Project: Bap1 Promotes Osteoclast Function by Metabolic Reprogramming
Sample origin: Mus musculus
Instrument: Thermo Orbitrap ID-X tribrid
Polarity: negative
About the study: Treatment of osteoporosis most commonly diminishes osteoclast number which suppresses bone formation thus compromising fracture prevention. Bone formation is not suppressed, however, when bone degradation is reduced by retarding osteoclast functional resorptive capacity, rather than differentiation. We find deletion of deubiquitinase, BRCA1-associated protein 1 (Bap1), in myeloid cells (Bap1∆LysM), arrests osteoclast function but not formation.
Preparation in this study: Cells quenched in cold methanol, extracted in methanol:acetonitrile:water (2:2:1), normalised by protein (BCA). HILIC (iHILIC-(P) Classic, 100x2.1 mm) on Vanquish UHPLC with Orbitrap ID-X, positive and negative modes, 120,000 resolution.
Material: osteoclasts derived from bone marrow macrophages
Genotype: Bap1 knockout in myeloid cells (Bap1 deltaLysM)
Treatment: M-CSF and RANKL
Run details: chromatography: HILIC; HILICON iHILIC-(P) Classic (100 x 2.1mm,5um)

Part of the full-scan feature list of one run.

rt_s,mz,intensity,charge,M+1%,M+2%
917,98.025,4.0e4,-,-,-
917,94.993,2.9e4,-,-,-
917,116.035,1.4e4,-,-,-
917,151.061,4.4e3,-,-,-
917,160.040,1.5e3,-,-,-
919,113.036,9.6e3,-,-,-
919,173.497,4.1e3,-,-,-
919,78.959,3.1e3,-,-,-
923,75.009,3.2e4,-,-,-
923,95.025,6.8e3,-,-,-
925,148.040,1.4e4,-,-,-
925,121.030,1.0e4,-,-,-
925,109.041,9.6e3,-,-,-
927,132.030,1.2e3,-,-,-
931,130.087,2.0e4,-,-,-
931,148.040,1.5e4,-,-,-
931,327.309,1.7e3,-,-,-
931,416.855,1.3e3,-,-,-
933,82.041,1.4e4,-,-,-
933,116.928,1.4e4,-,-,-
933,97.041,1.2e4,-,-,-
933,80.965,8.8e3,-,-,-
934,135.045,1.4e4,-,-,-
938,127.015,9.7e3,-,-,-
942,112.052,1.8e4,-,-,-
942,78.959,2.7e3,-,-,-
944,111.020,9.4e3,-,-,-
944,173.496,4.4e3,-,-,-
946,91.030,1.2e4,-,-,-
946,73.029,6.3e3,-,-,-
948,88.041,1.7e4,-,-,-
948,114.936,3.5e3,-,-,-
950,112.986,3.6e4,-,-,-
950,94.993,2.2e4,-,-,-
950,96.970,1.2e4,-,-,-
952,112.052,2.0e4,-,-,-
